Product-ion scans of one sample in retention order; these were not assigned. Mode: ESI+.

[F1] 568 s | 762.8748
moz=115.079 rel=36
moz=117.096 rel=100
moz=157.109 rel=26
moz=157.126 rel=39
moz=175.136 rel=57
moz=186.129 rel=43
moz=233.177 rel=50
moz=380.247 rel=36
moz=389.254 rel=52
moz=409.269 rel=66
moz=409.771 rel=27
moz=438.291 rel=82
moz=438.791 rel=30
moz=447.294 rel=74
moz=467.311 rel=86
moz=467.810 rel=35
moz=496.331 rel=72
moz=496.835 rel=30
moz=505.337 rel=75
moz=525.354 rel=48
moz=525.855 rel=38
moz=554.377 rel=51
moz=563.375 rel=62
moz=583.399 rel=39
moz=621.417 rel=54
moz=679.464 rel=53
moz=737.503 rel=67
moz=738.508 rel=26

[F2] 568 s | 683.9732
moz=87.051 rel=51
moz=108.092 rel=82
moz=115.079 rel=62
moz=117.096 rel=100
moz=133.090 rel=54
moz=157.127 rel=81
moz=175.134 rel=92
moz=186.130 rel=45
moz=235.160 rel=40
moz=255.162 rel=44
moz=313.200 rel=69
moz=388.239 rel=44
moz=447.297 rel=49
moz=468.307 rel=51
moz=482.316 rel=41
moz=496.334 rel=60
moz=512.324 rel=48
moz=525.352 rel=47
moz=554.378 rel=44
moz=562.371 rel=51
moz=562.881 rel=41
moz=563.376 rel=43
moz=583.390 rel=48
moz=597.957 rel=52
moz=598.895 rel=48
moz=680.463 rel=57
moz=680.956 rel=68
moz=681.465 rel=49

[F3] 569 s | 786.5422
moz=81.036 rel=3
moz=87.051 rel=6
moz=99.088 rel=3
moz=115.081 rel=3
moz=117.096 rel=19
moz=118.101 rel=3
moz=157.109 rel=3
moz=175.137 rel=13
moz=186.128 rel=7
moz=215.148 rel=4
moz=233.176 rel=6
moz=291.225 rel=3
moz=313.202 rel=3
moz=429.284 rel=3
moz=467.808 rel=2
moz=505.339 rel=2
moz=506.333 rel=2
moz=545.361 rel=2
moz=737.502 rel=3
moz=764.195 rel=9
moz=764.533 rel=10
moz=764.866 rel=9
moz=765.202 rel=5
moz=765.517 rel=4
moz=783.545 rel=3
moz=783.875 rel=6
moz=784.209 rel=3
moz=786.543 rel=100

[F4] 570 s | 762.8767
moz=87.050 rel=38
moz=99.086 rel=38
moz=115.079 rel=36
moz=117.096 rel=100
moz=157.126 rel=33
moz=175.137 rel=78
moz=186.128 rel=40
moz=215.149 rel=31
moz=233.179 rel=51
moz=380.247 rel=50
moz=389.253 rel=49
moz=409.270 rel=75
moz=438.290 rel=85
moz=438.794 rel=37
moz=447.293 rel=83
moz=467.310 rel=67
moz=467.814 rel=44
moz=496.332 rel=100
moz=496.833 rel=46
moz=505.337 rel=72
moz=525.352 rel=54
moz=525.854 rel=34
moz=554.375 rel=39
moz=563.375 rel=56
moz=621.421 rel=71
moz=679.462 rel=72
moz=737.505 rel=77
moz=738.505 rel=34

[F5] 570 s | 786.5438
moz=87.050 rel=5
moz=99.083 rel=3
moz=108.089 rel=2
moz=115.080 rel=2
moz=117.096 rel=18
moz=157.127 rel=3
moz=175.138 rel=8
moz=186.127 rel=6
moz=233.179 rel=7
moz=244.168 rel=2
moz=255.157 rel=4
moz=291.220 rel=2
moz=313.201 rel=3
moz=389.251 rel=3
moz=438.285 rel=2
moz=447.294 rel=2
moz=563.377 rel=4
moz=621.417 rel=3
moz=764.189 rel=7
moz=764.527 rel=14
moz=764.862 rel=12
moz=765.203 rel=4
moz=783.530 rel=4
moz=783.881 rel=4
moz=784.191 rel=2
moz=784.519 rel=4
moz=784.866 rel=3
moz=786.542 rel=100

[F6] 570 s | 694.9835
moz=87.050 rel=100
moz=99.087 rel=57
moz=117.094 rel=51
moz=157.125 rel=34
moz=166.132 rel=19
moz=175.138 rel=44
moz=203.132 rel=29
moz=233.180 rel=20
moz=382.234 rel=21
moz=438.292 rel=47
moz=438.789 rel=20
moz=440.275 rel=27
moz=440.775 rel=20
moz=447.290 rel=25
moz=467.315 rel=26
moz=496.323 rel=19
moz=505.325 rel=23
moz=563.380 rel=41
moz=569.362 rel=22
moz=592.384 rel=23
moz=614.385 rel=21
moz=641.429 rel=20
moz=679.462 rel=25
moz=691.479 rel=23
moz=691.725 rel=20
moz=691.938 rel=19
moz=692.459 rel=46
moz=693.465 rel=36

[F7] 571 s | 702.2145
moz=73.053 rel=11
moz=91.062 rel=8
moz=167.060 rel=8
moz=223.066 rel=46
moz=224.068 rel=11
moz=225.046 rel=26
moz=281.054 rel=16
moz=285.012 rel=34
moz=297.085 rel=17
moz=299.065 rel=52
moz=300.069 rel=9
moz=301.065 rel=8
moz=341.022 rel=8
moz=355.072 rel=100
moz=356.074 rel=40
moz=357.071 rel=15
moz=359.031 rel=53
moz=360.032 rel=13
moz=361.029 rel=9
moz=371.103 rel=32
moz=372.105 rel=6
moz=373.094 rel=7
moz=429.092 rel=25
moz=430.091 rel=12
moz=431.090 rel=7
moz=698.451 rel=11
moz=698.956 rel=30
moz=699.458 rel=21

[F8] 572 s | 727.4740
moz=87.050 rel=22
moz=88.051 rel=2
moz=99.086 rel=3
moz=115.078 rel=3
moz=117.096 rel=4
moz=137.112 rel=2
moz=145.089 rel=3
moz=157.127 rel=5
moz=175.140 rel=2
moz=200.126 rel=4
moz=203.129 rel=4
moz=233.168 rel=3
moz=261.169 rel=2
moz=341.199 rel=2
moz=349.187 rel=3
moz=403.240 rel=2
moz=417.244 rel=2
moz=446.277 rel=2
moz=447.289 rel=2
moz=453.790 rel=2
moz=684.955 rel=2
moz=685.459 rel=3
moz=704.474 rel=2
moz=704.966 rel=3
moz=707.462 rel=2
moz=724.256 rel=2
moz=725.487 rel=4
moz=727.473 rel=100

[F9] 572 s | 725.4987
moz=87.049 rel=100
moz=99.086 rel=9
moz=117.094 rel=14
moz=133.091 rel=10
moz=145.089 rel=7
moz=157.125 rel=16
moz=175.137 rel=15
moz=200.124 rel=7
moz=203.129 rel=17
moz=233.180 rel=22
moz=255.159 rel=8
moz=261.173 rel=12
moz=359.205 rel=7
moz=366.739 rel=7
moz=495.327 rel=6
moz=525.354 rel=7
moz=533.337 rel=7
moz=649.425 rel=9
moz=684.967 rel=10
moz=704.480 rel=11
moz=704.974 rel=8
moz=705.472 rel=7
moz=706.967 rel=7
moz=707.471 rel=7
moz=721.744 rel=11
moz=721.996 rel=15
moz=722.234 rel=8
moz=722.498 rel=8

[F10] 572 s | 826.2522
moz=87.047 rel=37
moz=99.086 rel=49
moz=108.090 rel=33
moz=115.080 rel=41
moz=117.097 rel=100
moz=157.127 rel=74
moz=175.136 rel=96
moz=233.176 rel=62
moz=330.205 rel=29
moz=347.209 rel=24
moz=405.252 rel=27
moz=417.267 rel=25
moz=438.289 rel=34
moz=446.291 rel=29
moz=463.286 rel=36
moz=475.307 rel=30
moz=482.319 rel=27
moz=496.332 rel=33
moz=504.332 rel=45
moz=505.341 rel=48
moz=525.359 rel=31
moz=533.355 rel=45
moz=620.406 rel=27
moz=621.417 rel=42
moz=637.415 rel=28
moz=737.504 rel=40
moz=795.551 rel=33
moz=811.541 rel=26

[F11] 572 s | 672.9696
moz=87.050 rel=29
moz=108.091 rel=37
moz=115.079 rel=31
moz=117.096 rel=70
moz=157.127 rel=38
moz=175.136 rel=42
moz=176.144 rel=22
moz=233.175 rel=23
moz=380.246 rel=22
moz=389.253 rel=25
moz=395.261 rel=29
moz=409.268 rel=30
moz=447.296 rel=24
moz=453.293 rel=28
moz=475.306 rel=43
moz=496.325 rel=35
moz=496.831 rel=23
moz=497.826 rel=23
moz=504.334 rel=22
moz=505.340 rel=27
moz=511.336 rel=26
moz=518.844 rel=24
moz=526.849 rel=26
moz=669.430 rel=94
moz=669.934 rel=100
moz=670.438 rel=57
moz=670.959 rel=43
moz=671.466 rel=26

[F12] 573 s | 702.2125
moz=73.054 rel=9
moz=149.049 rel=8
moz=167.060 rel=10
moz=223.068 rel=46
moz=224.067 rel=11
moz=225.046 rel=22
moz=281.055 rel=12
moz=285.013 rel=39
moz=286.015 rel=9
moz=297.086 rel=13
moz=299.064 rel=46
moz=300.065 rel=17
moz=301.062 rel=6
moz=341.021 rel=12
moz=355.072 rel=100
moz=356.072 rel=34
moz=357.070 rel=25
moz=359.030 rel=42
moz=360.032 rel=14
moz=361.029 rel=10
moz=371.104 rel=25
moz=372.104 rel=14
moz=429.092 rel=21
moz=430.091 rel=9
moz=431.089 rel=7
moz=445.121 rel=8
moz=698.954 rel=16
moz=699.468 rel=8

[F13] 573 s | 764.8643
moz=99.086 rel=8
moz=117.096 rel=17
moz=157.126 rel=8
moz=175.137 rel=14
moz=186.128 rel=13
moz=313.200 rel=8
moz=380.248 rel=13
moz=389.252 rel=10
moz=409.270 rel=17
moz=409.770 rel=8
moz=438.290 rel=25
moz=438.791 rel=11
moz=447.294 rel=16
moz=467.312 rel=21
moz=467.811 rel=11
moz=496.331 rel=17
moz=496.834 rel=13
moz=505.334 rel=14
moz=525.355 rel=16
moz=525.855 rel=13
moz=554.375 rel=12
moz=554.877 rel=8
moz=563.374 rel=10
moz=583.391 rel=9
moz=621.418 rel=12
moz=679.462 rel=15
moz=737.503 rel=16
moz=764.864 rel=100

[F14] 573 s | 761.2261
moz=117.096 rel=71
moz=157.108 rel=26
moz=157.126 rel=29
moz=175.137 rel=49
moz=186.128 rel=37
moz=233.177 rel=31
moz=351.227 rel=27
moz=380.248 rel=37
moz=389.253 rel=53
moz=409.268 rel=63
moz=409.772 rel=29
moz=438.291 rel=68
moz=438.792 rel=35
moz=447.294 rel=67
moz=467.312 rel=100
moz=467.814 rel=43
moz=496.331 rel=66
moz=496.833 rel=38
moz=505.336 rel=60
moz=525.353 rel=65
moz=525.856 rel=31
moz=554.372 rel=42
moz=563.375 rel=50
moz=583.396 rel=37
moz=612.417 rel=25
moz=621.419 rel=52
moz=679.462 rel=50
moz=737.501 rel=53

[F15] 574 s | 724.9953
moz=87.050 rel=100
moz=115.079 rel=11
moz=117.094 rel=14
moz=133.090 rel=10
moz=145.091 rel=9
moz=157.126 rel=10
moz=175.135 rel=17
moz=200.126 rel=8
moz=203.133 rel=19
moz=204.136 rel=7
moz=233.177 rel=9
moz=417.244 rel=9
moz=467.316 rel=8
moz=475.300 rel=8
moz=591.380 rel=15
moz=684.973 rel=9
moz=685.227 rel=11
moz=685.461 rel=7
moz=704.467 rel=10
moz=704.980 rel=11
moz=705.462 rel=7
moz=721.248 rel=16
moz=721.494 rel=11
moz=721.736 rel=19
moz=721.992 rel=30
moz=722.237 rel=10
moz=722.488 rel=12
moz=725.001 rel=7

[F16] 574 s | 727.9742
moz=87.050 rel=24
moz=115.081 rel=4
moz=117.094 rel=7
moz=145.090 rel=2
moz=157.126 rel=3
moz=175.136 rel=5
moz=200.108 rel=2
moz=200.125 rel=3
moz=203.132 rel=6
moz=215.149 rel=3
moz=233.178 rel=3
moz=319.212 rel=2
moz=341.195 rel=3
moz=359.205 rel=2
moz=417.252 rel=3
moz=475.295 rel=2
moz=505.338 rel=2
moz=519.335 rel=2
moz=533.338 rel=2
moz=534.346 rel=2
moz=591.367 rel=3
moz=622.399 rel=2
moz=635.924 rel=2
moz=704.473 rel=6
moz=704.977 rel=3
moz=705.477 rel=2
moz=707.454 rel=2
moz=727.975 rel=100

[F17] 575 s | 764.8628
moz=99.086 rel=7
moz=117.096 rel=17
moz=175.136 rel=13
moz=186.128 rel=11
moz=233.176 rel=8
moz=351.228 rel=7
moz=380.250 rel=14
moz=389.253 rel=16
moz=409.270 rel=17
moz=409.770 rel=10
moz=438.291 rel=22
moz=438.794 rel=13
moz=447.294 rel=17
moz=467.312 rel=23
moz=467.813 rel=12
moz=496.334 rel=23
moz=496.834 rel=12
moz=505.335 rel=15
moz=525.353 rel=18
moz=525.855 rel=10
moz=554.376 rel=14
moz=554.876 rel=7
moz=563.377 rel=13
moz=583.896 rel=7
moz=621.421 rel=14
moz=679.460 rel=13
moz=737.503 rel=17
moz=764.863 rel=100

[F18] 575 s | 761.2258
moz=99.085 rel=31
moz=117.096 rel=87
moz=157.126 rel=41
moz=175.136 rel=76
moz=186.128 rel=40
moz=233.179 rel=50
moz=351.228 rel=34
moz=371.244 rel=32
moz=380.249 rel=66
moz=389.253 rel=71
moz=409.269 rel=79
moz=409.771 rel=37
moz=438.291 rel=97
moz=438.793 rel=48
moz=447.293 rel=84
moz=467.312 rel=100
moz=467.814 rel=56
moz=496.333 rel=92
moz=496.835 rel=68
moz=505.336 rel=63
moz=525.353 rel=69
moz=525.856 rel=43
moz=554.372 rel=60
moz=563.376 rel=62
moz=583.393 rel=41
moz=621.421 rel=61
moz=679.459 rel=53
moz=737.500 rel=79

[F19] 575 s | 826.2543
moz=87.051 rel=32
moz=99.085 rel=36
moz=108.090 rel=23
moz=115.080 rel=31
moz=117.096 rel=100
moz=157.126 rel=54
moz=175.136 rel=60
moz=186.128 rel=34
moz=233.178 rel=46
moz=388.245 rel=28
moz=389.252 rel=32
moz=405.247 rel=27
moz=409.271 rel=32
moz=446.285 rel=23
moz=447.300 rel=30
moz=475.308 rel=36
moz=496.330 rel=32
moz=504.328 rel=28
moz=505.335 rel=22
moz=533.353 rel=24
moz=562.370 rel=23
moz=563.384 rel=39
moz=591.390 rel=26
moz=621.421 rel=31
moz=637.408 rel=24
moz=679.459 rel=35
moz=695.454 rel=24
moz=795.545 rel=26

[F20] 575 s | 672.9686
moz=87.050 rel=32
moz=99.085 rel=48
moz=115.080 rel=29
moz=117.096 rel=54
moz=133.089 rel=25
moz=157.106 rel=28
moz=157.125 rel=20
moz=175.138 rel=59
moz=387.248 rel=25
moz=389.258 rel=28
moz=409.256 rel=25
moz=424.782 rel=20
moz=438.290 rel=27
moz=439.293 rel=22
moz=447.301 rel=33
moz=463.280 rel=23
moz=467.310 rel=20
moz=482.318 rel=20
moz=497.326 rel=22
moz=505.334 rel=20
moz=512.340 rel=20
moz=554.368 rel=27
moz=563.377 rel=21
moz=569.887 rel=22
moz=669.437 rel=91
moz=669.935 rel=100
moz=670.435 rel=68
moz=670.931 rel=30

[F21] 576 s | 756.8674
moz=87.050 rel=28
moz=99.086 rel=39
moz=108.092 rel=23
moz=115.080 rel=37
moz=117.096 rel=100
moz=157.109 rel=26
moz=157.127 rel=31
moz=175.137 rel=74
moz=186.129 rel=32
moz=233.179 rel=59
moz=313.201 rel=24
moz=380.248 rel=23
moz=389.254 rel=46
moz=409.269 rel=46
moz=438.292 rel=44
moz=447.295 rel=76
moz=467.313 rel=49
moz=496.332 rel=38
moz=496.836 rel=31
moz=505.335 rel=79
moz=525.352 rel=38
moz=554.378 rel=31
moz=563.379 rel=61
moz=621.418 rel=58
moz=622.423 rel=23
moz=679.460 rel=55
moz=711.961 rel=24
moz=737.505 rel=44

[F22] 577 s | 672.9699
moz=99.086 rel=20
moz=108.092 rel=18
moz=115.079 rel=23
moz=117.095 rel=38
moz=157.126 rel=25
moz=186.129 rel=23
moz=215.150 rel=16
moz=233.174 rel=21
moz=366.230 rel=15
moz=380.250 rel=16
moz=408.255 rel=15
moz=409.270 rel=15
moz=419.263 rel=16
moz=424.275 rel=21
moz=438.291 rel=18
moz=447.307 rel=15
moz=463.292 rel=19
moz=482.316 rel=17
moz=496.325 rel=16
moz=525.351 rel=15
moz=526.345 rel=15
moz=562.371 rel=17
moz=563.392 rel=22
moz=627.924 rel=16
moz=669.430 rel=41
moz=669.936 rel=100
moz=670.440 rel=31
moz=670.945 rel=17

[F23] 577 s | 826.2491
moz=87.050 rel=35
moz=99.085 rel=40
moz=115.080 rel=47
moz=117.096 rel=100
moz=157.128 rel=56
moz=175.137 rel=80
moz=215.150 rel=25
moz=233.178 rel=59
moz=244.173 rel=29
moz=291.216 rel=27
moz=380.250 rel=24
moz=389.251 rel=24
moz=409.272 rel=30
moz=438.288 rel=25
moz=447.292 rel=48
moz=463.291 rel=36
moz=467.313 rel=42
moz=475.310 rel=35
moz=496.330 rel=27
moz=504.333 rel=35
moz=505.336 rel=42
moz=563.379 rel=29
moz=591.394 rel=33
moz=621.419 rel=45
moz=679.462 rel=38
moz=737.503 rel=37
moz=753.498 rel=30
moz=811.532 rel=34

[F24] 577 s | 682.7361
moz=99.086 rel=60
moz=115.081 rel=52
moz=117.096 rel=100
moz=133.091 rel=32
moz=157.125 rel=43
moz=175.135 rel=71
moz=233.179 rel=56
moz=388.250 rel=54
moz=389.254 rel=42
moz=407.221 rel=33
moz=409.264 rel=54
moz=431.286 rel=42
moz=447.289 rel=38
moz=467.313 rel=48
moz=496.337 rel=39
moz=518.349 rel=36
moz=525.352 rel=44
moz=533.358 rel=41
moz=540.364 rel=34
moz=554.367 rel=37
moz=554.876 rel=43
moz=563.370 rel=57
moz=597.950 rel=45
moz=679.461 rel=100
moz=680.461 rel=69
moz=680.724 rel=59
moz=680.967 rel=64
moz=681.218 rel=50

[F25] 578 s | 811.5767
moz=87.048 rel=23
moz=99.087 rel=34
moz=115.080 rel=27
moz=117.096 rel=100
moz=157.111 rel=20
moz=157.128 rel=30
moz=175.137 rel=66
moz=186.127 rel=24
moz=233.177 rel=29
moz=291.220 rel=20
moz=389.253 rel=23
moz=419.264 rel=20
moz=438.294 rel=25
moz=453.292 rel=19
moz=467.310 rel=23
moz=477.308 rel=20
moz=482.314 rel=21
moz=496.337 rel=27
moz=505.338 rel=21
moz=511.336 rel=20
moz=525.358 rel=18
moz=540.359 rel=29
moz=554.374 rel=16
moz=563.378 rel=24
moz=593.394 rel=17
moz=621.422 rel=20
moz=737.495 rel=23
moz=795.543 rel=18

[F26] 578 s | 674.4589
moz=87.051 rel=19
moz=89.065 rel=14
moz=99.086 rel=27
moz=115.078 rel=16
moz=117.096 rel=48
moz=157.127 rel=18
moz=175.138 rel=19
moz=402.263 rel=15
moz=409.769 rel=23
moz=410.263 rel=17
moz=431.277 rel=13
moz=438.291 rel=13
moz=439.279 rel=14
moz=447.294 rel=17
moz=460.301 rel=20
moz=467.308 rel=12
moz=475.310 rel=13
moz=497.316 rel=11
moz=505.334 rel=17
moz=511.342 rel=21
moz=525.355 rel=17
moz=540.358 rel=12
moz=548.856 rel=12
moz=555.364 rel=12
moz=569.375 rel=12
moz=591.377 rel=11
moz=598.399 rel=12
moz=674.457 rel=100

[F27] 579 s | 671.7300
moz=87.049 rel=22
moz=108.092 rel=25
moz=115.081 rel=25
moz=117.095 rel=47
moz=157.125 rel=28
moz=175.137 rel=25
moz=233.182 rel=34
moz=380.248 rel=19
moz=389.257 rel=19
moz=409.264 rel=23
moz=432.276 rel=23
moz=438.291 rel=20
moz=447.293 rel=23
moz=467.306 rel=18
moz=475.306 rel=17
moz=482.320 rel=25
moz=496.330 rel=40
moz=519.329 rel=18
moz=541.350 rel=17
moz=547.368 rel=17
moz=554.372 rel=20
moz=576.385 rel=25
moz=577.379 rel=18
moz=584.391 rel=17
moz=621.420 rel=19
moz=656.425 rel=22
moz=669.435 rel=100
moz=669.936 rel=96

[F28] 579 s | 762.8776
moz=99.086 rel=31
moz=117.096 rel=80
moz=157.126 rel=44
moz=175.137 rel=80
moz=186.129 rel=44
moz=233.179 rel=50
moz=380.248 rel=48
moz=389.254 rel=75
moz=409.269 rel=83
moz=409.772 rel=33
moz=438.290 rel=100
moz=438.794 rel=42
moz=447.296 rel=84
moz=467.310 rel=88
moz=467.814 rel=37
moz=496.334 rel=74
moz=496.835 rel=50
moz=505.337 rel=91
moz=525.353 rel=86
moz=525.855 rel=40
moz=554.377 rel=42
moz=563.378 rel=59
moz=583.394 rel=46
moz=621.420 rel=81
moz=679.461 rel=80
moz=680.467 rel=32
moz=737.503 rel=86
moz=738.510 rel=37

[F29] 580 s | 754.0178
moz=87.049 rel=100
moz=99.086 rel=27
moz=108.091 rel=32
moz=115.081 rel=39
moz=117.095 rel=85
moz=157.128 rel=29
moz=175.137 rel=91
moz=186.129 rel=26
moz=233.179 rel=40
moz=371.240 rel=22
moz=380.249 rel=29
moz=389.255 rel=54
moz=409.270 rel=54
moz=438.289 rel=67
moz=438.792 rel=25
moz=447.292 rel=71
moz=467.312 rel=59
moz=467.816 rel=39
moz=496.332 rel=28
moz=505.337 rel=58
moz=506.341 rel=26
moz=525.356 rel=44
moz=554.368 rel=26
moz=563.378 rel=37
moz=621.419 rel=37
moz=679.458 rel=40
moz=711.960 rel=37
moz=737.506 rel=24

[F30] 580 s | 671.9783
moz=81.037 rel=15
moz=87.048 rel=17
moz=99.085 rel=19
moz=117.097 rel=41
moz=133.090 rel=18
moz=157.128 rel=21
moz=175.137 rel=33
moz=389.250 rel=20
moz=409.270 rel=16
moz=409.772 rel=16
moz=431.279 rel=18
moz=438.298 rel=21
moz=460.310 rel=24
moz=482.813 rel=17
moz=489.321 rel=16
moz=496.333 rel=27
moz=526.349 rel=24
moz=540.855 rel=20
moz=554.380 rel=31
moz=555.371 rel=17
moz=563.377 rel=15
moz=570.371 rel=19
moz=637.423 rel=15
moz=651.443 rel=16
moz=653.412 rel=17
moz=669.432 rel=100
moz=669.931 rel=75
moz=670.445 rel=57

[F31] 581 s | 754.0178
moz=87.050 rel=100
moz=99.085 rel=29
moz=108.091 rel=20
moz=115.080 rel=29
moz=117.096 rel=74
moz=157.127 rel=30
moz=175.137 rel=65
moz=186.129 rel=22
moz=203.132 rel=28
moz=233.178 rel=38
moz=380.248 rel=30
moz=389.251 rel=30
moz=409.272 rel=28
moz=438.293 rel=30
moz=438.788 rel=24
moz=447.297 rel=44
moz=467.313 rel=49
moz=467.810 rel=19
moz=496.330 rel=33
moz=505.339 rel=44
moz=525.352 rel=39
moz=554.373 rel=26
moz=563.380 rel=45
moz=621.421 rel=25
moz=622.419 rel=19
moz=679.467 rel=34
moz=711.955 rel=26
moz=737.501 rel=28

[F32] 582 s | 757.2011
moz=87.049 rel=62
moz=99.086 rel=32
moz=108.091 rel=32
moz=115.080 rel=34
moz=117.096 rel=100
moz=157.109 rel=37
moz=157.125 rel=51
moz=175.137 rel=87
moz=186.129 rel=47
moz=233.178 rel=57
moz=313.204 rel=32
moz=351.228 rel=28
moz=380.248 rel=43
moz=389.252 rel=65
moz=409.271 rel=59
moz=438.292 rel=72
moz=447.294 rel=70
moz=467.311 rel=61
moz=496.332 rel=60
moz=496.835 rel=28
moz=505.337 rel=68
moz=525.353 rel=50
moz=554.372 rel=34
moz=563.379 rel=63
moz=621.420 rel=52
moz=679.460 rel=55
moz=711.960 rel=33
moz=737.504 rel=62

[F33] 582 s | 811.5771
moz=87.051 rel=22
moz=99.085 rel=43
moz=115.079 rel=19
moz=117.096 rel=100
moz=157.126 rel=32
moz=175.137 rel=86
moz=186.129 rel=29
moz=233.179 rel=29
moz=273.193 rel=18
moz=389.254 rel=23
moz=409.273 rel=30
moz=424.275 rel=18
moz=438.290 rel=18
moz=447.294 rel=29
moz=453.798 rel=18
moz=482.321 rel=19
moz=496.331 rel=22
moz=505.338 rel=26
moz=525.355 rel=22
moz=540.358 rel=21
moz=540.865 rel=22
moz=554.876 rel=19
moz=569.370 rel=21
moz=621.419 rel=25
moz=679.457 rel=19
moz=737.495 rel=26
moz=767.516 rel=20
moz=795.546 rel=22

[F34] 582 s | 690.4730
moz=99.086 rel=12
moz=117.094 rel=10
moz=133.090 rel=12
moz=157.126 rel=11
moz=175.138 rel=9
moz=177.117 rel=6
moz=186.129 rel=7
moz=371.248 rel=6
moz=409.262 rel=9
moz=429.282 rel=8
moz=438.292 rel=13
moz=438.793 rel=8
moz=447.297 rel=6
moz=467.306 rel=14
moz=487.318 rel=7
moz=496.337 rel=13
moz=498.312 rel=7
moz=505.330 rel=6
moz=563.376 rel=8
moz=621.414 rel=12
moz=673.955 rel=18
moz=674.200 rel=14
moz=674.474 rel=6
moz=674.706 rel=7
moz=679.463 rel=10
moz=683.438 rel=6
moz=688.967 rel=9
moz=690.473 rel=100

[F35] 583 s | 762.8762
moz=99.085 rel=33
moz=117.096 rel=100
moz=157.126 rel=47
moz=175.137 rel=67
moz=186.128 rel=43
moz=233.179 rel=47
moz=371.244 rel=33
moz=380.250 rel=57
moz=389.253 rel=73
moz=409.270 rel=76
moz=409.770 rel=35
moz=438.291 rel=94
moz=438.791 rel=45
moz=447.293 rel=94
moz=467.311 rel=93
moz=467.812 rel=46
moz=496.331 rel=84
moz=496.834 rel=52
moz=505.336 rel=77
moz=525.353 rel=73
moz=525.854 rel=42
moz=554.372 rel=56
moz=554.876 rel=36
moz=563.380 rel=67
moz=583.397 rel=48
moz=621.420 rel=77
moz=679.462 rel=79
moz=737.501 rel=81

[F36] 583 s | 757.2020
moz=87.050 rel=67
moz=99.086 rel=46
moz=108.091 rel=37
moz=115.081 rel=34
moz=117.095 rel=99
moz=157.109 rel=28
moz=157.127 rel=45
moz=175.137 rel=100
moz=186.129 rel=49
moz=233.178 rel=65
moz=380.251 rel=46
moz=389.254 rel=60
moz=409.268 rel=48
moz=438.290 rel=80
moz=438.791 rel=26
moz=447.294 rel=87
moz=467.310 rel=70
moz=467.814 rel=25
moz=496.333 rel=59
moz=505.338 rel=62
moz=506.340 rel=29
moz=525.353 rel=45
moz=554.374 rel=42
moz=563.377 rel=61
moz=583.393 rel=34
moz=621.419 rel=62
moz=679.458 rel=56
moz=737.503 rel=73

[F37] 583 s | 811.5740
moz=99.085 rel=26
moz=115.079 rel=32
moz=117.096 rel=100
moz=157.127 rel=46
moz=175.137 rel=53
moz=186.127 rel=35
moz=215.151 rel=22
moz=233.177 rel=47
moz=291.220 rel=19
moz=389.251 rel=22
moz=409.269 rel=21
moz=424.276 rel=22
moz=438.287 rel=22
moz=447.292 rel=39
moz=453.290 rel=21
moz=477.304 rel=19
moz=482.316 rel=25
moz=496.329 rel=22
moz=505.336 rel=30
moz=511.331 rel=18
moz=525.355 rel=18
moz=540.860 rel=20
moz=563.376 rel=25
moz=621.414 rel=22
moz=679.466 rel=30
moz=737.501 rel=29
moz=767.511 rel=24
moz=795.541 rel=30

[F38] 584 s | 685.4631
moz=87.050 rel=9
moz=99.086 rel=13
moz=108.091 rel=10
moz=117.094 rel=15
moz=133.091 rel=11
moz=157.128 rel=16
moz=175.140 rel=20
moz=349.185 rel=10
moz=380.247 rel=9
moz=389.251 rel=9
moz=409.268 rel=9
moz=438.290 rel=9
moz=438.793 rel=16
moz=447.294 rel=13
moz=467.313 rel=14
moz=496.327 rel=12
moz=505.328 rel=9
moz=525.362 rel=12
moz=554.377 rel=11
moz=563.378 rel=12
moz=570.385 rel=9
moz=592.385 rel=9
moz=612.918 rel=12
moz=621.411 rel=10
moz=641.435 rel=14
moz=679.465 rel=11
moz=683.442 rel=11
moz=685.464 rel=100

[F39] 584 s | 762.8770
moz=99.086 rel=41
moz=117.095 rel=77
moz=157.126 rel=36
moz=175.137 rel=77
moz=186.128 rel=37
moz=233.179 rel=42
moz=380.248 rel=47
moz=389.254 rel=62
moz=409.271 rel=84
moz=409.771 rel=31
moz=438.290 rel=100
moz=438.791 rel=48
moz=447.295 rel=86
moz=467.311 rel=89
moz=467.813 rel=49
moz=496.332 rel=83
moz=496.834 rel=41
moz=505.336 rel=65
moz=525.352 rel=54
moz=525.857 rel=43
moz=554.374 rel=67
moz=563.379 rel=66
moz=583.396 rel=41
moz=612.415 rel=31
moz=621.419 rel=70
moz=679.462 rel=69
moz=737.500 rel=81
moz=738.507 rel=32

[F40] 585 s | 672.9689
moz=99.087 rel=29
moz=115.080 rel=25
moz=117.096 rel=75
moz=157.126 rel=100
moz=175.137 rel=61
moz=233.176 rel=23
moz=305.161 rel=23
moz=371.245 rel=41
moz=389.251 rel=29
moz=409.266 rel=34
moz=424.274 rel=23
moz=429.282 rel=21
moz=431.287 rel=24
moz=438.291 rel=48
moz=447.290 rel=39
moz=467.307 rel=32
moz=496.339 rel=44
moz=504.325 rel=23
moz=525.356 rel=22
moz=533.350 rel=28
moz=555.366 rel=39
moz=583.895 rel=24
moz=613.416 rel=20
moz=621.415 rel=30
moz=652.437 rel=27
moz=669.430 rel=47
moz=669.937 rel=88
moz=670.442 rel=58

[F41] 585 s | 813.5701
moz=87.050 rel=7
moz=99.086 rel=8
moz=115.080 rel=8
moz=117.096 rel=21
moz=157.126 rel=8
moz=175.137 rel=24
moz=186.126 rel=12
moz=233.177 rel=13
moz=389.253 rel=9
moz=395.254 rel=10
moz=409.270 rel=7
moz=438.289 rel=9
moz=447.294 rel=10
moz=453.295 rel=13
moz=467.313 rel=10
moz=482.319 rel=12
moz=496.331 rel=11
moz=496.832 rel=9
moz=505.333 rel=9
moz=525.352 rel=7
moz=540.362 rel=13
moz=569.382 rel=7
moz=627.426 rel=8
moz=651.429 rel=8
moz=679.461 rel=9
moz=764.185 rel=9
moz=767.515 rel=8
moz=813.562 rel=100

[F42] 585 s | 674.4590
moz=99.084 rel=12
moz=115.079 rel=12
moz=117.096 rel=18
moz=157.127 rel=26
moz=175.137 rel=16
moz=186.132 rel=9
moz=233.177 rel=10
moz=361.216 rel=10
moz=366.238 rel=11
moz=371.243 rel=16
moz=389.255 rel=11
moz=409.269 rel=10
moz=438.288 rel=10
moz=446.283 rel=9
moz=447.295 rel=8
moz=453.296 rel=10
moz=467.304 rel=11
moz=496.327 rel=13
moz=496.832 rel=9
moz=497.318 rel=11
moz=525.356 rel=11
moz=526.352 rel=9
moz=555.362 rel=9
moz=583.898 rel=9
moz=598.401 rel=10
moz=621.407 rel=8
moz=652.440 rel=8
moz=674.458 rel=100

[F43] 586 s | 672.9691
moz=87.051 rel=39
moz=99.086 rel=54
moz=108.090 rel=45
moz=115.080 rel=72
moz=117.097 rel=100
moz=157.127 rel=87
moz=175.137 rel=81
moz=233.181 rel=33
moz=409.270 rel=38
moz=433.272 rel=33
moz=447.293 rel=54
moz=467.317 rel=38
moz=489.324 rel=35
moz=490.817 rel=46
moz=496.337 rel=42
moz=497.329 rel=37
moz=512.322 rel=32
moz=518.343 rel=36
moz=525.353 rel=40
moz=547.366 rel=38
moz=598.395 rel=31
moz=621.421 rel=33
moz=651.436 rel=30
moz=652.434 rel=43
moz=665.450 rel=32
moz=669.429 rel=90
moz=669.929 rel=55
moz=670.437 rel=55

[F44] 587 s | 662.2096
moz=99.086 rel=60
moz=108.090 rel=51
moz=117.096 rel=75
moz=133.091 rel=57
moz=157.124 rel=99
moz=175.140 rel=78
moz=233.178 rel=100
moz=351.228 rel=59
moz=354.079 rel=60
moz=373.239 rel=55
moz=389.257 rel=75
moz=409.267 rel=58
moz=431.281 rel=65
moz=438.286 rel=53
moz=447.294 rel=87
moz=453.796 rel=62
moz=467.808 rel=56
moz=468.304 rel=58
moz=475.304 rel=84
moz=489.312 rel=68
moz=504.325 rel=75
moz=519.332 rel=75
moz=540.361 rel=60
moz=547.365 rel=54
moz=584.391 rel=52
moz=617.910 rel=66
moz=641.439 rel=58
moz=659.704 rel=70

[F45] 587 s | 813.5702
moz=99.085 rel=10
moz=115.080 rel=8
moz=117.096 rel=17
moz=157.127 rel=13
moz=175.137 rel=16
moz=186.126 rel=9
moz=233.178 rel=12
moz=313.204 rel=7
moz=395.252 rel=7
moz=409.264 rel=8
moz=424.279 rel=9
moz=447.296 rel=9
moz=453.298 rel=11
moz=467.310 rel=10
moz=467.811 rel=7
moz=482.319 rel=8
moz=496.333 rel=8
moz=511.339 rel=7
moz=525.350 rel=8
moz=540.359 rel=7
moz=554.375 rel=8
moz=569.379 rel=9
moz=583.398 rel=7
moz=621.421 rel=9
moz=737.501 rel=9
moz=767.513 rel=7
moz=795.541 rel=8
moz=813.562 rel=100

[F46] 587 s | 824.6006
moz=87.050 rel=35
moz=99.086 rel=48
moz=115.079 rel=49
moz=117.095 rel=100
moz=157.126 rel=31
moz=175.136 rel=85
moz=186.131 rel=33
moz=233.179 rel=57
moz=388.246 rel=32
moz=389.250 rel=41
moz=409.271 rel=31
moz=417.265 rel=38
moz=438.288 rel=36
moz=446.288 rel=49
moz=447.294 rel=58
moz=467.310 rel=59
moz=475.306 rel=44
moz=496.333 rel=32
moz=504.832 rel=36
moz=525.352 rel=37
moz=533.850 rel=31
moz=563.374 rel=33
moz=621.418 rel=43
moz=649.430 rel=30
moz=737.504 rel=51
moz=753.496 rel=31
moz=764.863 rel=41
moz=795.544 rel=45

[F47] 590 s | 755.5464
moz=87.049 rel=47
moz=99.086 rel=33
moz=108.093 rel=22
moz=115.080 rel=35
moz=117.095 rel=100
moz=157.127 rel=40
moz=175.137 rel=76
moz=186.127 rel=35
moz=233.177 rel=63
moz=371.246 rel=25
moz=380.249 rel=46
moz=389.254 rel=46
moz=409.271 rel=36
moz=438.294 rel=69
moz=447.295 rel=61
moz=467.313 rel=55
moz=467.814 rel=31
moz=496.331 rel=56
moz=496.834 rel=25
moz=505.337 rel=56
moz=525.354 rel=28
moz=554.375 rel=28
moz=563.378 rel=56
moz=583.393 rel=24
moz=621.420 rel=42
moz=679.460 rel=44
moz=711.956 rel=39
moz=737.505 rel=50

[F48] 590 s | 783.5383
moz=87.050 rel=100
moz=99.085 rel=13
moz=117.096 rel=26
moz=175.136 rel=30
moz=186.129 rel=14
moz=200.126 rel=14
moz=203.132 rel=21
moz=233.179 rel=13
moz=261.173 rel=12
moz=380.249 rel=12
moz=409.272 rel=13
moz=438.285 rel=20
moz=447.296 rel=12
moz=467.313 rel=18
moz=525.352 rel=16
moz=554.373 rel=12
moz=563.380 rel=16
moz=621.421 rel=11
moz=679.462 rel=12
moz=764.195 rel=30
moz=764.533 rel=53
moz=764.868 rel=38
moz=765.202 rel=20
moz=779.532 rel=22
moz=779.870 rel=58
moz=780.215 rel=42
moz=780.533 rel=15
moz=783.540 rel=64

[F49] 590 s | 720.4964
moz=87.049 rel=13
moz=99.086 rel=18
moz=117.097 rel=34
moz=133.088 rel=12
moz=157.127 rel=20
moz=173.104 rel=10
moz=175.141 rel=15
moz=177.121 rel=11
moz=186.130 rel=10
moz=233.181 rel=12
moz=374.231 rel=11
moz=375.229 rel=11
moz=387.236 rel=10
moz=438.290 rel=15
moz=447.289 rel=12
moz=467.316 rel=11
moz=475.302 rel=11
moz=487.325 rel=12
moz=504.332 rel=12
moz=526.346 rel=12
moz=563.383 rel=11
moz=627.421 rel=10
moz=685.473 rel=11
moz=700.470 rel=11
moz=717.465 rel=11
moz=717.742 rel=10
moz=718.504 rel=13
moz=720.496 rel=100

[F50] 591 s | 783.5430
moz=87.049 rel=96
moz=115.080 rel=15
moz=117.095 rel=31
moz=145.088 rel=15
moz=157.107 rel=14
moz=157.126 rel=15
moz=175.137 rel=28
moz=186.130 rel=19
moz=200.125 rel=15
moz=203.131 rel=21
moz=233.178 rel=19
moz=380.246 rel=17
moz=409.271 rel=17
moz=438.293 rel=23
moz=467.307 rel=24
moz=496.330 rel=21
moz=496.833 rel=16
moz=525.353 rel=25
moz=737.504 rel=15
moz=764.202 rel=69
moz=764.528 rel=61
moz=764.859 rel=33
moz=765.203 rel=24
moz=779.541 rel=28
moz=779.870 rel=65
moz=780.204 rel=31
moz=780.528 rel=28
moz=783.541 rel=100

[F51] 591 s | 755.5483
moz=87.048 rel=43
moz=99.085 rel=33
moz=108.090 rel=27
moz=115.081 rel=28
moz=117.096 rel=100
moz=157.127 rel=52
moz=175.138 rel=91
moz=215.150 rel=27
moz=233.179 rel=53
moz=380.250 rel=42
moz=389.253 rel=53
moz=409.270 rel=51
moz=409.771 rel=23
moz=438.292 rel=49
moz=447.293 rel=73
moz=467.312 rel=62
moz=467.813 rel=26
moz=496.328 rel=43
moz=496.829 rel=28
moz=505.333 rel=57
moz=525.351 rel=51
moz=554.375 rel=31
moz=563.377 rel=54
moz=583.397 rel=26
moz=621.419 rel=46
moz=679.462 rel=41
moz=711.960 rel=49
moz=737.505 rel=51

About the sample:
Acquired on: impact
Preparation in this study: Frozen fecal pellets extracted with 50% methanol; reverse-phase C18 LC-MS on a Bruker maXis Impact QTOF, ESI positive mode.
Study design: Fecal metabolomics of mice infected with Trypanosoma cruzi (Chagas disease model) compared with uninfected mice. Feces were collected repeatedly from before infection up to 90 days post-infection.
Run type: pooled QC
Method: LC-MS C18 positive ESI, maXis Impact
Accession: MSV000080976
